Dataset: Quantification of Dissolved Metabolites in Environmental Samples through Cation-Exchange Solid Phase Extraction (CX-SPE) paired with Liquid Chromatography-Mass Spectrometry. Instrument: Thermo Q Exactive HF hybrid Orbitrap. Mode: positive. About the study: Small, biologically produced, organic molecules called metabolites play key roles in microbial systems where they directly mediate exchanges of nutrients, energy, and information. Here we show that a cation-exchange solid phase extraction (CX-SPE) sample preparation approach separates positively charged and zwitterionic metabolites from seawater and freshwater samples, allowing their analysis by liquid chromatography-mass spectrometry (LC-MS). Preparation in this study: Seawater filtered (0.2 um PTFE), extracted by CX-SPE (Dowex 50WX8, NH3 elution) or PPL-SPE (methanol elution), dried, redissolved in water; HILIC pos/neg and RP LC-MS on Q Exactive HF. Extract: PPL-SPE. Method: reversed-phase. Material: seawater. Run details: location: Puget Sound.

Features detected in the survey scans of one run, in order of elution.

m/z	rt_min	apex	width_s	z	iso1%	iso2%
207.102	3.35	1.8e5	5	-	-	-
209.118	3.36	6.7e4	8	-	-	-
110.522	3.36	1.1e5	4	-	-	-
271.152	3.40	7.9e4	8	-	-	-
155.070	3.41	1.1e5	8	-	-	-
110.522	3.41	1.0e5	4	-	-	-
102.533	3.41	6.7e4	3	-	-	-
227.128	3.42	1.5e5	6	-	-	-
91.028	3.42	1.0e5	138	-	-	-
142.123	3.42	2.3e5	5	-	-	-
179.070	3.42	8.5e4	6	-	-	-
145.076	3.43	2.3e5	375	-	-	-
181.086	3.43	1.0e5	7	-	-	-
262.165	3.43	7.5e4	5	-	-	-
125.096	3.44	1.7e5	7	-	-	-
199.097	3.45	1.2e5	8	-	-	-
234.134	3.45	9.1e4	4	-	-	-
190.050	3.46	9.2e4	4	-	-	-
340.197	3.46	6.6e4	5	-	-	-
173.081	3.46	7.5e4	2	-	-	-
183.102	3.47	3.0e5	9	1	12	-
155.107	3.47	2.1e5	5	-	-	-
223.096	3.47	8.4e4	14	-	-	-
209.118	3.48	7.1e4	4	-	-	-
200.201	3.49	8.1e4	7	-	-	-
358.244	3.50	2.5e5	6	1	17	-
204.123	3.50	1.2e5	5	-	-	-
342.213	3.50	1.1e5	4	-	-	-
143.107	3.51	1.3e5	6	-	-	-
225.112	3.51	1.2e5	9	-	-	-
363.199	3.52	1.1e5	6	-	-	-
288.181	3.53	2.8e5	6	1	14	-
265.105	3.53	7.4e4	5	-	-	-
163.039	3.54	1.8e5	4	-	-	-
296.161	3.54	2.2e5	4	1	14	-
260.150	3.54	1.9e5	5	-	-	-
247.144	3.54	6.9e4	5	-	-	-
372.223	3.55	7.1e4	4	-	-	-
110.522	3.55	1.2e5	8	-	-	-
148.052	3.56	2.3e5	4	-	-	-
197.079	3.56	1.2e5	4	-	-	-
157.086	3.57	3.6e5	4	-	-	-
254.070	3.57	2.1e5	4	-	-	-
296.243	3.57	2.0e5	9	1	15	-
201.112	3.57	1.2e5	6	-	-	-
168.565	3.57	1.1e5	5	-	-	-
102.533	3.57	8.9e4	7	-	-	-
175.097	3.57	2.6e5	4	-	-	-
207.044	3.57	9.6e4	4	-	-	-
334.186	3.58	9.8e4	6	-	-	-
92.523	3.58	8.0e4	110	-	-	-
129.091	3.58	8.0e4	13	-	-	-
241.107	3.58	6.5e4	42	-	-	-
260.186	3.59	2.8e5	4	1	14	-
232.155	3.59	2.7e5	5	1	11	-
179.107	3.59	1.4e5	6	-	-	-
215.128	3.59	7.3e4	4	-	-	-
276.181	3.59	7.0e4	15	-	-	-
179.064	3.59	2.7e5	6	-	-	-
258.170	3.59	2.1e5	8	1	14	-
141.091	3.60	3.8e5	6	-	-	-
230.139	3.60	2.0e5	8	-	-	-
195.102	3.60	1.1e5	16	-	-	-
110.522	3.61	1.3e5	3	-	-	-
274.090	3.62	7.1e4	10	-	-	-
415.254	3.64	4.7e5	5	1	17	-
167.549	3.64	1.6e5	324	-	-	-
262.129	3.65	7.2e4	5	-	-	-
185.117	3.65	2.1e5	8	-	-	-
453.210	3.65	8.6e4	6	-	-	-
264.181	3.66	4.7e5	4	1	13	-
236.149	3.66	3.2e5	4	1	10	-
230.175	3.66	1.2e5	6	-	-	-
219.123	3.66	2.8e5	4	1	11	-
360.202	3.66	9.0e4	16	-	-	-
116.002	3.67	4.0e5	352	-	-	-
191.082	3.67	9.3e4	3	-	-	-
110.522	3.68	1.7e5	3	-	-	-
295.115	3.70	1.5e5	4	-	-	-
273.133	3.70	9.7e4	4	-	-	-
279.171	3.71	2.7e5	4	1	15	-
429.234	3.71	1.6e5	3	-	-	-
474.292	3.71	1.5e5	4	-	-	-
451.216	3.71	1.4e5	4	-	-	-
110.522	3.72	1.3e5	3	-	-	-
111.044	3.72	1.1e5	6	-	-	-
155.070	3.73	1.8e5	5	-	-	-
250.180	3.73	1.9e5	4	-	-	-
414.176	3.73	7.8e4	107	-	-	-
99.014	3.74	6.4e4	12	-	-	-
187.097	3.74	1.4e5	7	-	-	-
204.123	3.74	9.9e4	8	-	-	-
239.128	3.75	9.5e4	23	-	-	-
158.097	3.75	7.4e4	9	-	-	-
250.129	3.76	8.4e4	3	-	-	-
110.522	3.77	1.4e5	3	-	-	-
176.144	3.78	7.4e4	7	-	-	-
110.522	3.79	1.3e5	2	-	-	-
209.118	3.79	8.6e4	7	-	-	-
290.197	3.80	3.5e5	4	1	15	-
187.133	3.80	9.8e4	6	-	-	-
133.101	3.80	9.2e4	9	-	-	-
139.076	3.81	2.4e5	7	-	-	-
460.240	3.81	1.9e5	3	-	-	-
151.112	3.81	1.5e5	7	-	-	-
300.181	3.81	1.3e5	6	-	-	-
216.096	3.81	2.2e5	21	-	-	-
255.123	3.81	1.5e5	5	-	-	-
185.117	3.81	1.4e5	3	-	-	-
209.079	3.81	7.4e4	5	-	-	-
204.160	3.81	7.1e4	10	-	-	-
169.086	3.82	4.1e5	5	1	11	-
232.191	3.82	1.5e5	6	-	-	-
110.522	3.84	1.6e5	2	-	-	-
362.124	3.85	7.4e4	4	-	-	-
348.202	3.85	1.6e5	4	1	20	-
231.123	3.85	1.4e5	4	-	-	-
173.081	3.85	8.7e4	3	-	-	-
376.233	3.86	3.8e5	5	1	23	-
110.522	3.86	1.8e5	6	-	-	-
194.140	3.87	1.4e5	4	-	-	-
236.113	3.87	1.6e5	4	-	-	-
159.065	3.87	1.1e5	3	-	-	-
183.078	3.88	2.5e5	4	-	-	-
98.985	3.89	8.5e4	5	-	-	-
188.128	3.90	3.9e5	4	1	10	-
142.123	3.90	2.1e5	3	-	-	-
210.110	3.90	1.7e5	4	-	-	-
149.096	3.90	1.5e5	6	-	-	-
202.144	3.90	4.7e5	4	1	10	-
185.117	3.90	4.5e5	3	1	16	-
233.186	3.90	2.8e5	4	-	-	-
207.099	3.90	2.0e5	4	-	-	-
172.133	3.90	1.6e5	9	-	-	-
286.165	3.90	1.1e5	6	-	-	-
124.112	3.90	1.0e5	4	-	-	-
395.134	3.90	7.6e4	107	-	-	-
216.094	3.91	1.7e5	16	-	-	-
237.110	3.91	1.1e5	3	-	-	-
260.186	3.92	1.1e5	4	-	-	-
188.564	3.92	3.1e5	48	-	-	-
211.133	3.92	8.3e4	11	-	-	-
328.176	3.92	6.7e4	91	-	-	-
340.212	3.93	6.9e4	5	-	-	-
274.202	3.94	1.2e5	6	-	-	-
254.187	3.94	6.9e4	3	-	-	-
162.055	3.95	1.4e5	4	-	-	-
230.139	3.95	7.3e4	5	-	-	-
258.170	3.95	1.2e5	5	-	-	-
171.993	3.97	1.8e5	311	-	-	-
216.096	3.97	1.8e5	19	-	-	-
110.522	3.97	1.5e5	3	-	-	-
325.129	3.98	8.0e4	115	-	-	-
312.145	3.98	6.6e4	6	-	-	-
390.249	3.98	6.5e4	12	-	-	-
246.170	3.99	1.2e5	22	-	-	-
207.159	3.99	8.9e4	4	-	-	-
185.117	4.00	2.2e5	2	-	-	-
218.139	4.00	8.6e4	4	-	-	-
248.186	4.00	6.8e4	3	-	-	-
172.112	4.00	6.8e4	5	-	-	-
137.060	4.01	1.5e5	5	-	-	-
102.533	4.01	1.3e5	18	-	-	-
178.159	4.01	1.5e5	9	-	-	-
279.171	4.02	2.8e5	4	1	19	-
212.119	4.03	2.8e5	4	1	14	-
376.233	4.03	1.6e5	4	-	-	-
165.091	4.04	4.2e5	4	1	12	-
205.084	4.04	8.0e4	3	-	-	-
110.522	4.05	1.8e5	8	-	-	-
228.160	4.05	7.8e4	4	-	-	-
264.196	4.05	1.8e5	4	-	-	-
241.107	4.05	8.8e4	8	-	-	-
209.154	4.06	8.2e4	5	-	-	-
290.233	4.06	7.6e4	4	-	-	-
199.133	4.07	1.1e5	6	-	-	-
127.112	4.08	9.5e4	4	-	-	-
262.202	4.08	8.9e4	3	-	-	-
185.117	4.09	1.3e5	3	-	-	-
346.223	4.09	9.9e4	8	-	-	-
169.086	4.10	3.1e5	9	-	-	-
227.164	4.10	7.0e4	5	-	-	-
276.181	4.10	6.9e4	5	-	-	-
403.274	4.11	6.6e4	4	-	-	-
244.155	4.11	8.4e4	8	-	-	-
364.233	4.11	7.4e4	9	-	-	-
197.117	4.12	3.5e5	4	1	12	-
235.154	4.12	7.9e4	6	-	-	-
402.270	4.12	3.7e5	4	-	-	-
407.226	4.12	1.4e5	4	-	-	-
280.212	4.12	9.7e4	6	-	-	-
181.122	4.13	2.2e5	7	-	-	-
223.094	4.13	1.7e5	4	-	-	-
257.136	4.13	1.3e5	6	-	-	-
244.191	4.13	6.6e4	4	-	-	-
201.112	4.13	3.7e5	4	1	12	-
218.139	4.13	1.9e5	3	-	-	-
137.096	4.13	1.7e5	5	-	-	-
119.086	4.14	1.2e5	6	-	-	-
296.171	4.14	2.9e5	3	-	-	-
182.027	4.14	9.3e4	4	-	-	-
301.126	4.15	1.5e5	3	-	-	-
177.055	4.15	8.9e4	43	-	-	-
324.202	4.15	8.1e4	3	-	-	-
234.149	4.15	7.8e4	3	-	-	-
504.339	4.16	4.4e5	3	1	22	-
274.165	4.16	4.3e5	4	1	18	-
229.107	4.16	2.2e5	4	-	-	-
386.239	4.16	1.8e5	4	-	-	-
497.237	4.16	6.7e4	5	-	-	-
246.134	4.16	3.7e5	4	1	11	-
251.089	4.16	6.9e4	4	-	-	-
274.202	4.17	9.3e4	5	-	-	-
383.134	4.18	7.4e4	67	-	-	-
110.522	4.19	1.7e5	2	-	-	-
300.181	4.20	2.1e5	7	1	18	-
272.150	4.20	1.7e5	4	-	-	-
334.202	4.20	6.7e4	12	-	-	-
365.124	4.20	6.6e4	118	-	-	-
518.318	4.21	9.1e4	3	-	-	-
144.138	4.21	8.0e4	10	-	-	-
495.242	4.22	1.2e5	3	-	-	-
473.260	4.22	1.0e5	3	-	-	-
291.134	4.22	9.0e4	3	-	-	-
110.522	4.23	1.8e5	4	-	-	-
179.107	4.23	1.6e5	7	-	-	-
382.150	4.24	2.9e5	3	-	-	-
231.567	4.24	2.9e5	3	-	-	-
130.123	4.24	2.1e5	4	-	-	-
405.136	4.24	2.1e5	2	-	-	-
153.055	4.24	4.7e5	4	1	8	-
195.102	4.24	9.4e4	13	-	-	-
467.106	4.24	8.4e4	2	-	-	-
382.157	4.24	7.5e4	2	-	-	-
284.197	4.24	6.7e4	3	-	-	-
342.192	4.25	9.3e4	8	-	-	-
169.076	4.25	1.3e5	3	-	-	-
215.128	4.25	8.4e4	5	-	-	-
237.110	4.26	1.1e5	5	-	-	-
197.117	4.27	3.0e5	5	-	-	-
260.186	4.27	3.0e5	6	1	15	-
216.096	4.27	1.7e5	37	-	-	-
195.102	4.27	1.2e5	2	-	-	-
299.149	4.27	1.0e5	4	-	-	-
235.076	4.28	2.2e5	4	-	-	-
344.207	4.28	1.1e5	5	-	-	-
383.134	4.28	7.0e4	39	-	-	-
185.117	4.29	3.4e5	6	1	12	-
153.062	4.29	8.2e4	4	-	-	-
276.181	4.29	2.6e5	3	1	19	-
121.102	4.29	1.8e5	6	-	-	-
110.522	4.29	1.7e5	3	-	-	-
504.266	4.29	1.6e5	3	-	-	-
264.091	4.29	1.1e5	4	-	-	-
115.076	4.30	1.2e5	4	-	-	-
195.102	4.30	1.2e5	2	-	-	-
140.101	4.30	7.3e4	4	-	-	-
289.119	4.31	1.1e5	3	-	-	-
244.191	4.31	8.2e4	4	-	-	-
347.124	4.31	7.0e4	2	-	-	-
295.212	4.31	6.4e4	7	-	-	-
258.013	4.31	1.5e5	3	-	-	-
256.015	4.32	2.1e5	4	-	-	-
146.980	4.32	1.2e5	3	-	-	-
144.982	4.32	2.6e5	4	-	-	-
110.522	4.35	1.9e5	2	-	-	-
157.122	4.37	2.7e5	4	-	-	-
397.150	4.37	9.7e4	97	-	-	-
202.180	4.37	8.8e4	3	-	-	-
175.057	4.37	7.8e4	3	-	-	-
139.112	4.37	2.8e5	4	-	-	-
207.088	4.37	2.2e5	4	-	-	-
206.082	4.38	1.7e5	4	-	-	-
344.255	4.38	9.8e4	4	-	-	-
211.097	4.38	8.3e4	7	-	-	-
246.134	4.38	1.1e5	4	-	-	-
142.086	4.38	9.7e4	3	-	-	-
248.579	4.38	7.7e4	3	-	-	-
335.124	4.39	3.2e5	3	1	21	26
288.181	4.39	2.5e5	4	-	-	-
225.112	4.39	9.7e4	7	-	-	-
188.564	4.39	3.3e5	21	-	-	-
352.151	4.39	7.4e4	2	-	-	-
215.128	4.40	8.3e4	4	-	-	-
204.160	4.41	8.6e4	3	-	-	-
110.522	4.42	2.1e5	2	-	-	-
244.155	4.42	9.0e4	5	-	-	-
355.139	4.42	8.2e4	134	-	-	-
284.186	4.42	7.7e4	5	-	-	-
272.186	4.42	1.9e5	4	-	-	-
239.128	4.42	1.3e5	8	-	-	-
227.128	4.43	1.6e5	8	-	-	-
178.159	4.43	9.8e4	7	-	-	-
209.118	4.43	9.0e4	5	-	-	-
322.186	4.44	9.7e4	4	-	-	-
276.145	4.44	7.3e4	6	-	-	-
110.522	4.46	2.0e5	2	-	-	-
280.176	4.47	1.7e5	3	-	-	-
153.062	4.47	6.9e4	4	-	-	-
177.128	4.47	4.0e5	4	1	14	-
133.101	4.47	3.0e5	5	-	-	-
285.131	4.47	1.4e5	3	-	-	-
105.070	4.47	1.4e5	6	-	-	-
263.149	4.47	1.3e5	3	-	-	-
187.133	4.47	8.3e4	7	-	-	-
159.117	4.47	6.8e4	4	-	-	-
301.191	4.48	4.4e5	3	-	-	-
207.099	4.48	4.0e5	4	1	13	-
232.191	4.48	2.2e5	4	-	-	-
107.086	4.48	1.7e5	8	-	-	-
308.207	4.48	1.1e5	3	-	-	-
143.107	4.48	1.0e5	6	-	-	-
203.118	4.48	9.3e4	3	-	-	-
151.112	4.48	2.5e5	6	-	-	-
274.201	4.48	2.0e5	4	-	-	-
169.122	4.48	2.0e5	4	-	-	-
125.096	4.48	1.7e5	6	-	-	-
131.086	4.48	1.1e5	5	-	-	-
209.115	4.48	1.0e5	3	-	-	-
314.160	4.49	6.9e4	6	-	-	-
105.034	4.49	1.9e5	4	-	-	-
330.191	4.50	7.3e4	79	-	-	-
110.522	4.50	2.0e5	5	-	-	-
503.307	4.51	3.3e5	3	1	26	-
548.365	4.51	2.6e5	3	1	34	-
276.181	4.51	1.0e5	4	-	-	-
384.166	4.51	7.1e4	64	-	-	-
381.138	4.51	7.0e4	3	-	-	-
164.107	4.52	1.4e5	4	-	-	-
398.182	4.52	9.0e4	99	-	-	-
232.170	4.52	8.1e4	4	-	-	-
260.186	4.53	3.5e5	3	-	-	-
258.170	4.53	2.1e5	3	-	-	-
213.112	4.53	2.0e5	4	-	-	-
237.110	4.53	1.6e5	3	-	-	-
177.091	4.53	8.3e4	5	-	-	-
541.263	4.53	6.5e4	4	-	-	-
446.297	4.54	3.7e5	4	1	19	-
197.117	4.54	2.6e5	4	-	-	-
230.139	4.54	1.0e5	3	-	-	-
167.576	4.55	2.5e5	4	-	-	-
274.165	4.55	1.8e5	4	-	-	-
218.175	4.55	3.4e5	4	1	10	-
252.091	4.55	2.9e5	4	-	-	-
137.096	4.55	2.3e5	4	-	-	-
190.144	4.55	1.7e5	3	-	-	-
451.252	4.55	1.2e5	4	-	-	-
147.564	4.55	7.5e4	4	-	-	-
233.090	4.55	7.5e4	3	-	-	-
242.103	4.55	6.9e4	2	-	-	-
233.060	4.55	6.4e4	3	-	-	-
139.075	4.56	1.0e5	11	-	-	-
293.117	4.56	1.0e5	3	-	-	-
287.160	4.56	6.6e4	3	-	-	-
223.133	4.56	7.7e4	13	-	-	-
124.041	4.57	1.1e5	16	-	-	-
444.187	4.57	6.4e4	111	-	-	-
517.286	4.57	6.8e4	2	-	-	-
400.197	4.58	7.2e4	143	-	-	-
344.255	4.58	6.6e4	7	-	-	-
274.202	4.59	2.5e5	3	-	-	-
131.049	4.59	1.0e5	4	-	-	-
246.170	4.60	1.7e5	4	-	-	-
340.260	4.62	4.6e5	3	1	18	-
207.138	4.62	2.6e5	4	1	16	-
430.265	4.62	2.4e5	3	1	18	-
385.318	4.62	1.2e5	3	-	-	-
185.117	4.63	2.7e5	5	-	-	-
202.144	4.63	1.6e5	5	-	-	-
230.175	4.63	1.4e5	4	-	-	-
362.242	4.63	7.5e4	3	-	-	-
110.522	4.63	2.0e5	5	-	-	-
288.181	4.63	1.6e5	4	-	-	-
260.150	4.63	6.9e4	4	-	-	-
247.130	4.63	6.5e4	3	-	-	-
241.107	4.64	1.1e5	4	-	-	-
276.144	4.64	4.1e5	3	1	12	-
281.100	4.64	9.7e4	4	-	-	-
435.221	4.64	9.1e4	4	-	-	-
157.122	4.65	2.4e5	3	-	-	-
253.144	4.65	7.8e4	19	-	-	-
139.112	4.65	2.8e5	4	-	-	-
548.292	4.66	1.3e5	2	-	-	-
221.117	4.66	1.2e5	7	-	-	-
274.165	4.67	4.5e5	4	1	16	-
279.120	4.67	8.9e4	4	-	-	-
246.207	4.68	2.4e5	3	-	-	-
165.128	4.68	1.6e5	4	-	-	-
161.060	4.68	7.6e4	4	-	-	-
222.149	4.68	7.1e4	3	-	-	-
183.138	4.68	1.9e5	4	-	-	-
147.117	4.68	1.2e5	4	-	-	-
214.144	4.69	7.7e4	4	-	-	-
123.117	4.69	1.3e5	7	-	-	-
135.117	4.70	6.4e4	5	-	-	-
134.071	4.71	4.4e5	3	-	-	-
179.107	4.71	2.8e5	5	-	-	-
260.186	4.71	2.1e5	6	-	-	-
215.128	4.71	1.5e5	4	-	-	-
237.110	4.71	1.4e5	4	-	-	-
